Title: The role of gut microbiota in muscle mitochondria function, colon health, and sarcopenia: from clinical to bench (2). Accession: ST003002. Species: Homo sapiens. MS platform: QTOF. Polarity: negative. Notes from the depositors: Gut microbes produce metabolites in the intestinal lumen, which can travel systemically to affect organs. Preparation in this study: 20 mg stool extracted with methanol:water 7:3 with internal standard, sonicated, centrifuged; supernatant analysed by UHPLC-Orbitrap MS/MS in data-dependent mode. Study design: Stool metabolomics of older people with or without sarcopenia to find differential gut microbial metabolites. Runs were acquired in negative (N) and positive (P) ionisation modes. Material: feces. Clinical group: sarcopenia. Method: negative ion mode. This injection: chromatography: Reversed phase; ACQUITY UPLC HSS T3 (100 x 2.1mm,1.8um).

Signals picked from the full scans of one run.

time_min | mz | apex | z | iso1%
6.33 | 329.232 | 3.6e2 | - | -
6.34 | 555.333 | 6.0e2 | - | -
6.34 | 224.826 | 3.4e2 | - | -
6.34 | 220.846 | 3.1e2 | - | -
6.35 | 415.215 | 1.7e3 | 1 | 31
6.35 | 195.933 | 6.8e2 | - | -
6.35 | 353.138 | 3.8e2 | - | -
6.35 | 173.013 | 3.8e2 | - | -
6.35 | 394.198 | 3.7e2 | - | -
6.35 | 103.977 | 3.0e2 | - | -
6.35 | 573.220 | 2.7e2 | - | -
6.35 | 259.816 | 1.1e3 | - | -
6.35 | 210.949 | 4.0e2 | - | -
6.36 | 143.866 | 6.4e2 | - | -
6.36 | 193.815 | 4.1e2 | - | -
6.36 | 554.321 | 3.7e2 | - | -
6.37 | 1029.522 | 1.0e3 | 1 | 50
6.37 | 307.165 | 5.4e2 | - | -
6.37 | 513.287 | 4.8e2 | - | -
6.37 | 493.292 | 4.0e2 | - | -
6.37 | 451.199 | 3.5e2 | - | -
6.37 | 413.199 | 3.4e2 | - | -
6.38 | 377.199 | 1.8e3 | 1 | 23
6.38 | 656.326 | 4.3e2 | - | -
6.38 | 259.025 | 3.6e2 | - | -
6.39 | 373.168 | 1.4e3 | - | -
6.39 | 463.305 | 7.7e2 | - | -
6.39 | 253.144 | 5.1e2 | - | -
6.39 | 526.300 | 4.2e2 | - | -
6.39 | 585.308 | 3.8e2 | - | -
6.39 | 517.315 | 3.2e2 | - | -
6.40 | 363.941 | 2.7e2 | - | -
6.40 | 146.966 | 1.0e3 | - | -
6.40 | 504.326 | 7.9e2 | - | -
6.40 | 299.055 | 5.2e2 | - | -
6.40 | 472.244 | 3.5e2 | - | -
6.40 | 145.864 | 2.9e2 | - | -
6.41 | 327.217 | 1.1e3 | - | -
6.41 | 241.144 | 6.3e2 | - | -
6.42 | 201.834 | 5.1e2 | - | -
6.42 | 675.305 | 3.0e2 | - | -
6.42 | 485.219 | 2.9e2 | - | -
6.44 | 397.166 | 9.3e2 | - | -
6.45 | 409.173 | 1.6e3 | 1 | 25
6.45 | 263.128 | 1.0e3 | - | -
6.45 | 293.211 | 8.1e2 | - | -
6.46 | 483.241 | 4.3e2 | - | -
6.46 | 241.793 | 2.8e2 | - | -
6.47 | 405.263 | 4.0e2 | - | -
6.47 | 325.201 | 3.3e2 | - | -
6.47 | 589.300 | 3.1e2 | - | -
6.48 | 416.197 | 7.7e2 | - | -
6.48 | 481.208 | 6.1e2 | - | -
6.48 | 417.200 | 4.3e2 | - | -
6.48 | 505.315 | 4.3e2 | - | -
6.49 | 418.212 | 1.2e3 | 1 | 35
6.49 | 141.128 | 7.5e2 | - | -
6.49 | 487.342 | 7.1e2 | 1 | 37
6.49 | 203.832 | 3.1e2 | - | -
6.50 | 407.279 | 8.0e2 | - | -
6.50 | 454.189 | 5.3e2 | - | -
6.50 | 329.232 | 5.1e2 | - | -
6.50 | 315.628 | 3.3e2 | - | -
6.50 | 194.956 | 2.9e2 | - | -
6.50 | 187.133 | 2.8e2 | - | -
6.50 | 435.285 | 6.2e2 | - | -
6.51 | 517.315 | 3.9e2 | - | -
6.51 | 499.304 | 3.2e2 | - | -
6.52 | 367.117 | 1.1e3 | - | -
6.52 | 509.346 | 6.2e2 | - | -
6.52 | 413.199 | 3.7e2 | - | -
6.52 | 313.072 | 3.5e2 | - | -
6.52 | 110.984 | 2.9e2 | - | -
6.53 | 587.118 | 5.8e2 | - | -
6.53 | 343.212 | 5.0e2 | - | -
6.53 | 503.335 | 4.1e2 | - | -
6.54 | 369.173 | 3.6e2 | - | -
6.55 | 467.276 | 3.9e2 | - | -
6.55 | 257.174 | 2.8e2 | - | -
6.55 | 291.161 | 1.3e3 | - | -
6.55 | 493.289 | 6.5e2 | - | -
6.55 | 564.316 | 4.6e2 | - | -
6.56 | 523.308 | 1.5e3 | 1 | 34
6.56 | 471.240 | 1.3e3 | 1 | 31
6.56 | 520.908 | 3.5e2 | - | -
6.57 | 362.160 | 1.3e3 | - | -
6.57 | 299.165 | 1.3e3 | - | -
6.57 | 335.142 | 7.1e2 | - | -
6.57 | 601.132 | 6.8e2 | - | -
6.57 | 336.145 | 5.2e2 | - | -
6.57 | 315.180 | 3.1e2 | - | -
6.58 | 527.267 | 1.8e3 | 1 | 26
6.58 | 456.205 | 6.8e2 | - | -
6.58 | 347.185 | 3.4e2 | - | -
6.58 | 419.214 | 2.7e2 | - | -
6.59 | 420.228 | 1.4e3 | 1 | 32
6.59 | 483.223 | 7.0e2 | - | -
6.59 | 327.217 | 5.9e2 | - | -
6.59 | 259.182 | 4.1e2 | - | -
6.60 | 283.024 | 6.2e2 | - | -
6.60 | 319.165 | 5.6e2 | - | -
6.60 | 409.186 | 4.7e2 | - | -
6.60 | 461.289 | 3.3e2 | - | -
6.61 | 523.237 | 4.2e2 | - | -
6.61 | 220.845 | 3.3e2 | - | -
6.62 | 485.220 | 2.9e2 | - | -
6.63 | 420.085 | 1.3e3 | 1 | 26
6.63 | 674.338 | 1.1e3 | 1 | 43
6.63 | 457.282 | 1.1e3 | - | -
6.63 | 239.035 | 5.1e2 | - | -
6.64 | 459.280 | 5.3e2 | - | -
6.65 | 283.060 | 1.5e3 | - | -
6.65 | 609.327 | 9.9e2 | 1 | 40
6.65 | 647.320 | 5.7e2 | - | -
6.65 | 405.263 | 1.1e3 | - | -
6.65 | 567.296 | 9.7e2 | 1 | 38
6.65 | 399.183 | 8.3e2 | - | -
6.65 | 145.865 | 3.6e2 | - | -
6.66 | 389.269 | 8.0e2 | - | -
6.66 | 441.240 | 5.0e2 | - | -
6.66 | 241.793 | 2.8e2 | - | -
6.68 | 497.347 | 1.8e3 | 1 | 32
6.68 | 224.028 | 1.3e3 | - | -
6.68 | 473.302 | 1.1e3 | - | -
6.68 | 225.026 | 1.0e3 | - | -
6.68 | 237.149 | 9.7e2 | - | -
6.68 | 475.299 | 4.3e2 | - | -
6.69 | 380.024 | 6.0e2 | - | -
6.69 | 500.321 | 5.6e2 | - | -
6.69 | 441.192 | 4.6e2 | - | -
6.69 | 1043.535 | 4.0e2 | - | -
6.69 | 382.021 | 3.5e2 | - | -
6.69 | 257.170 | 3.5e2 | - | -
6.69 | 340.134 | 3.2e2 | - | -
6.69 | 406.267 | 3.1e2 | - | -
6.70 | 277.142 | 7.4e2 | - | -
6.70 | 427.094 | 5.1e2 | - | -
6.70 | 443.211 | 4.2e2 | - | -
6.70 | 356.102 | 3.3e2 | - | -
6.70 | 470.275 | 1.9e3 | 1 | 28
6.70 | 202.153 | 6.7e2 | - | -
6.70 | 467.276 | 4.3e2 | - | -
6.70 | 103.977 | 4.0e2 | - | -
6.70 | 551.959 | 3.2e2 | - | -
6.70 | 553.955 | 3.0e2 | - | -
6.71 | 496.087 | 8.1e2 | - | -
6.71 | 389.102 | 4.6e2 | - | -
6.71 | 298.144 | 2.9e2 | - | -
6.72 | 143.108 | 1.6e3 | - | -
6.72 | 243.160 | 1.1e3 | - | -
6.72 | 661.335 | 8.5e2 | - | -
6.72 | 433.091 | 6.9e2 | - | -
6.72 | 663.332 | 3.2e2 | - | -
6.73 | 623.342 | 5.8e2 | - | -
6.74 | 656.327 | 5.8e2 | - | -
6.75 | 591.317 | 7.9e2 | 1 | 40
6.75 | 201.802 | 7.3e2 | - | -
6.75 | 397.168 | 3.1e2 | - | -
6.75 | 453.190 | 1.3e3 | 1 | 30
6.76 | 199.133 | 1.8e3 | - | -
6.76 | 227.129 | 1.5e3 | - | -
6.76 | 515.267 | 1.4e3 | 1 | 35
6.76 | 529.333 | 4.3e2 | - | -
6.76 | 307.129 | 4.3e2 | - | -
6.77 | 194.956 | 3.1e2 | - | -
6.78 | 145.865 | 4.5e2 | - | -
6.78 | 526.301 | 3.4e2 | - | -
6.78 | 257.176 | 2.7e2 | - | -
6.79 | 463.305 | 1.2e3 | 1 | 23
6.80 | 502.311 | 4.9e2 | - | -
6.80 | 405.263 | 3.2e2 | - | -
6.80 | 203.832 | 3.1e2 | - | -
6.80 | 571.329 | 5.9e2 | 1 | 39
6.80 | 563.266 | 4.4e2 | - | -
6.81 | 211.946 | 5.2e2 | - | -
6.82 | 529.281 | 3.9e2 | - | -
6.82 | 477.119 | 3.5e2 | - | -
6.82 | 499.917 | 2.7e2 | - | -
6.83 | 511.272 | 9.3e2 | - | -
6.83 | 201.025 | 5.3e2 | - | -
6.83 | 408.283 | 4.6e2 | - | -
6.83 | 325.201 | 4.5e2 | - | -
6.83 | 220.846 | 2.8e2 | - | -
6.84 | 198.907 | 3.7e2 | - | -
6.84 | 569.313 | 3.4e2 | - | -
6.85 | 391.284 | 1.2e3 | - | -
6.85 | 222.952 | 9.4e2 | - | -
6.85 | 183.139 | 5.2e2 | - | -
6.85 | 110.984 | 3.5e2 | - | -
6.85 | 158.939 | 3.1e2 | - | -
6.85 | 225.926 | 1.3e3 | - | -
6.85 | 329.232 | 1.1e3 | - | -
6.85 | 118.919 | 9.1e2 | - | -
6.85 | 308.119 | 6.0e2 | - | -
6.85 | 309.126 | 5.4e2 | - | -
6.85 | 364.939 | 2.7e2 | - | -
6.87 | 243.899 | 1.5e3 | - | -
6.87 | 516.185 | 7.7e2 | - | -
6.87 | 393.227 | 4.8e2 | - | -
6.87 | 193.816 | 3.8e2 | - | -
6.87 | 983.989 | 3.4e2 | - | -
6.88 | 620.222 | 7.8e2 | - | -
6.88 | 417.321 | 7.7e2 | - | -
6.88 | 216.880 | 7.4e2 | - | -
6.88 | 520.326 | 6.3e2 | - | -
6.88 | 223.840 | 5.8e2 | - | -
6.88 | 363.941 | 3.5e2 | - | -
6.89 | 531.298 | 9.2e2 | 1 | 37
6.89 | 437.290 | 9.0e2 | - | -
6.89 | 155.144 | 7.1e2 | - | -
6.89 | 245.895 | 6.9e2 | - | -
6.89 | 557.226 | 3.5e2 | - | -
6.89 | 255.066 | 3.3e2 | - | -
6.89 | 469.225 | 1.7e3 | 1 | 34
6.89 | 373.167 | 3.6e2 | - | -
6.90 | 197.905 | 5.9e2 | - | -
6.91 | 480.270 | 6.1e2 | - | -
6.91 | 170.887 | 5.4e2 | - | -
6.91 | 393.276 | 5.1e2 | - | -
6.91 | 481.352 | 4.1e2 | - | -
6.91 | 391.179 | 3.1e2 | - | -
6.92 | 218.876 | 5.0e2 | - | -
6.92 | 537.323 | 4.1e2 | - | -
6.92 | 172.884 | 3.7e2 | - | -
6.93 | 187.133 | 6.6e2 | - | -
6.94 | 498.281 | 1.4e3 | 1 | 31
6.94 | 479.300 | 3.5e2 | - | -
6.95 | 449.324 | 6.2e2 | - | -
6.95 | 360.109 | 3.4e2 | - | -
6.96 | 360.145 | 1.4e3 | 1 | 26
6.96 | 297.149 | 1.2e3 | - | -
6.96 | 664.128 | 4.7e2 | - | -
6.96 | 512.321 | 3.7e2 | - | -
6.96 | 484.123 | 3.0e2 | - | -
6.97 | 465.317 | 6.8e2 | - | -
6.98 | 377.232 | 9.0e2 | - | -
6.99 | 175.051 | 7.9e2 | - | -
6.99 | 143.108 | 1.5e3 | - | -
6.99 | 399.220 | 1.5e3 | 1 | 25
6.99 | 241.793 | 4.1e2 | - | -
6.99 | 535.272 | 3.1e2 | - | -
7.00 | 498.316 | 5.1e2 | - | -
7.00 | 467.277 | 4.3e2 | - | -
7.01 | 161.024 | 1.4e3 | - | -
7.01 | 275.165 | 1.2e3 | - | -
7.01 | 551.188 | 6.6e2 | - | -
7.01 | 598.035 | 6.2e2 | - | -
7.01 | 251.107 | 5.7e2 | - | -
7.01 | 163.076 | 5.4e2 | - | -
7.01 | 493.315 | 3.5e2 | - | -
7.01 | 549.286 | 3.4e2 | - | -
7.02 | 381.171 | 8.1e2 | - | -
7.02 | 600.034 | 4.7e2 | - | -
7.02 | 133.030 | 3.2e2 | - | -
7.02 | 525.252 | 3.2e2 | - | -
7.03 | 405.263 | 8.6e2 | - | -
7.03 | 172.884 | 2.9e2 | - | -
7.04 | 239.164 | 8.2e2 | - | -
7.04 | 601.180 | 6.5e2 | - | -
7.04 | 239.071 | 5.1e2 | - | -
7.04 | 659.327 | 5.1e2 | - | -
7.04 | 279.157 | 4.1e2 | - | -
7.04 | 468.259 | 3.4e2 | - | -
7.04 | 173.013 | 3.1e2 | - | -
7.04 | 255.066 | 5.7e2 | - | -
7.04 | 320.170 | 5.4e2 | - | -
7.04 | 557.351 | 3.8e2 | - | -
7.04 | 487.199 | 3.6e2 | - | -
7.04 | 382.040 | 3.3e2 | - | -
7.05 | 515.302 | 7.1e2 | - | -
7.05 | 269.175 | 5.6e2 | - | -
7.06 | 319.165 | 9.5e2 | - | -
7.06 | 382.162 | 4.9e2 | - | -
7.06 | 391.179 | 3.6e2 | - | -
7.07 | 391.284 | 1.9e3 | 1 | 26
7.07 | 427.261 | 5.6e2 | - | -
7.08 | 451.305 | 1.0e3 | - | -
7.08 | 511.363 | 2.8e2 | - | -
7.09 | 591.317 | 1.8e3 | 1 | 31
7.09 | 601.134 | 9.7e2 | - | -
7.09 | 407.278 | 7.2e2 | - | -
7.09 | 524.315 | 3.5e2 | - | -
7.09 | 377.199 | 1.8e3 | - | -
7.09 | 477.118 | 5.7e2 | - | -
7.09 | 615.312 | 3.9e2 | - | -
7.10 | 335.160 | 4.4e2 | - | -
7.11 | 654.311 | 5.9e2 | - | -
7.11 | 678.308 | 4.6e2 | - | -
7.11 | 514.338 | 2.8e2 | - | -
7.12 | 161.914 | 4.9e2 | - | -
7.12 | 571.329 | 3.0e2 | - | -
7.13 | 691.310 | 1.2e3 | 1 | 48
7.13 | 327.217 | 8.3e2 | - | -
7.13 | 693.260 | 7.9e2 | 1 | 52
7.13 | 641.317 | 7.1e2 | - | -
7.13 | 705.297 | 5.9e2 | - | -
7.13 | 355.117 | 5.5e2 | - | -
7.13 | 261.161 | 3.5e2 | - | -
7.14 | 407.173 | 1.2e3 | - | -
7.14 | 625.322 | 1.1e3 | 1 | 38
7.14 | 675.320 | 1.0e3 | 1 | 38
7.14 | 259.181 | 9.2e2 | - | -
7.14 | 630.312 | 8.5e2 | - | -
7.14 | 917.533 | 8.0e2 | 1 | 43
7.14 | 549.343 | 6.7e2 | - | -
7.14 | 611.342 | 5.8e2 | - | -
7.14 | 291.170 | 4.6e2 | - | -
7.14 | 707.317 | 4.2e2 | - | -
7.14 | 609.326 | 4.0e2 | - | -
7.14 | 627.335 | 4.0e2 | - | -
7.14 | 400.171 | 3.8e2 | - | -
7.14 | 706.321 | 3.7e2 | - | -
7.14 | 461.294 | 3.6e2 | - | -
7.14 | 475.207 | 3.4e2 | - | -
7.14 | 389.206 | 3.4e2 | - | -
7.14 | 449.191 | 2.8e2 | - | -
7.14 | 623.306 | 2.7e2 | - | -
7.14 | 643.332 | 1.6e3 | 1 | 42
7.14 | 709.340 | 1.3e3 | 1 | 40
7.14 | 384.176 | 1.3e3 | - | -
7.14 | 689.302 | 1.0e3 | 1 | 42
7.14 | 459.298 | 9.1e2 | - | -
7.14 | 289.155 | 7.4e2 | - | -
7.14 | 655.301 | 4.2e2 | - | -
7.14 | 386.155 | 4.0e2 | - | -
7.14 | 679.311 | 3.6e2 | - | -
7.15 | 680.324 | 1.8e3 | 1 | 33
7.15 | 448.305 | 1.3e3 | 1 | 29
7.15 | 390.212 | 3.6e2 | - | -
7.15 | 759.285 | 3.3e2 | - | -
7.15 | 714.246 | 3.3e2 | - | -
7.16 | 617.330 | 1.7e3 | 1 | 37
7.16 | 512.142 | 1.3e3 | 1 | 32
7.16 | 756.187 | 6.5e2 | 1 | 41
7.17 | 513.287 | 1.1e3 | 1 | 43
7.17 | 356.169 | 1.1e3 | - | -
7.17 | 530.331 | 4.2e2 | - | -
7.18 | 293.175 | 1.4e3 | 1 | 21
7.18 | 483.290 | 3.2e2 | - | -
7.19 | 565.282 | 1.9e3 | - | -
7.19 | 355.154 | 1.5e3 | - | -
7.19 | 155.865 | 1.2e3 | - | -
7.19 | 364.938 | 3.0e2 | - | -
7.19 | 153.868 | 1.5e3 | - | -
7.19 | 309.206 | 4.7e2 | - | -
7.20 | 372.201 | 7.4e2 | - | -
7.21 | 537.287 | 1.0e3 | 1 | 30
7.21 | 783.575 | 7.6e2 | - | -
7.21 | 223.134 | 6.6e2 | - | -
7.21 | 551.267 | 5.4e2 | - | -
7.21 | 476.262 | 5.3e2 | - | -
7.21 | 178.834 | 4.5e2 | - | -
7.21 | 509.308 | 3.6e2 | - | -
7.22 | 781.557 | 1.0e3 | - | -
7.22 | 554.117 | 6.2e2 | - | -
7.22 | 485.256 | 5.5e2 | - | -
7.22 | 399.220 | 5.4e2 | - | -
7.22 | 471.271 | 5.4e2 | - | -
7.22 | 474.246 | 5.0e2 | - | -
7.22 | 176.837 | 4.5e2 | - | -
7.22 | 449.290 | 3.4e2 | - | -
7.22 | 569.312 | 3.4e2 | - | -
7.23 | 779.544 | 1.9e3 | 1 | 47
7.23 | 425.245 | 1.1e3 | - | -
7.23 | 552.112 | 9.4e2 | - | -
7.23 | 550.110 | 9.1e2 | - | -
7.23 | 257.176 | 7.0e2 | - | -
7.23 | 339.124 | 4.4e2 | - | -
7.23 | 243.790 | 3.0e2 | - | -
7.24 | 117.020 | 4.4e2 | - | -
7.24 | 157.123 | 1.5e3 | - | -
7.24 | 485.095 | 8.0e2 | - | -
7.24 | 407.279 | 6.9e2 | - | -
7.24 | 537.323 | 4.9e2 | - | -
7.24 | 353.101 | 4.9e2 | - | -
7.24 | 308.119 | 3.7e2 | - | -
7.24 | 584.938 | 3.7e2 | - | -
7.24 | 443.255 | 3.1e2 | - | -
7.24 | 527.268 | 2.8e2 | - | -
7.25 | 201.802 | 6.3e2 | - | -
7.25 | 447.107 | 6.1e2 | - | -
7.25 | 470.275 | 3.9e2 | - | -
7.25 | 132.900 | 2.8e2 | - | -
7.25 | 301.630 | 2.8e2 | - | -
7.26 | 460.131 | 5.8e2 | - | -
7.26 | 457.156 | 4.3e2 | - | -
7.26 | 499.916 | 3.1e2 | - | -
7.27 | 444.165 | 5.8e2 | - | -
7.27 | 549.286 | 4.1e2 | - | -
7.27 | 457.267 | 2.9e2 | - | -
7.28 | 455.266 | 7.0e2 | - | -
7.29 | 535.271 | 1.9e3 | 1 | 25
7.29 | 351.086 | 1.9e3 | 1 | 19
7.29 | 487.340 | 1.4e3 | 1 | 39
7.29 | 480.093 | 5.0e2 | - | -
7.29 | 382.173 | 5.0e2 | - | -
7.29 | 193.815 | 3.8e2 | - | -
7.29 | 164.837 | 1.1e3 | - | -
7.29 | 524.318 | 4.3e2 | - | -
7.30 | 581.277 | 4.0e2 | - | -
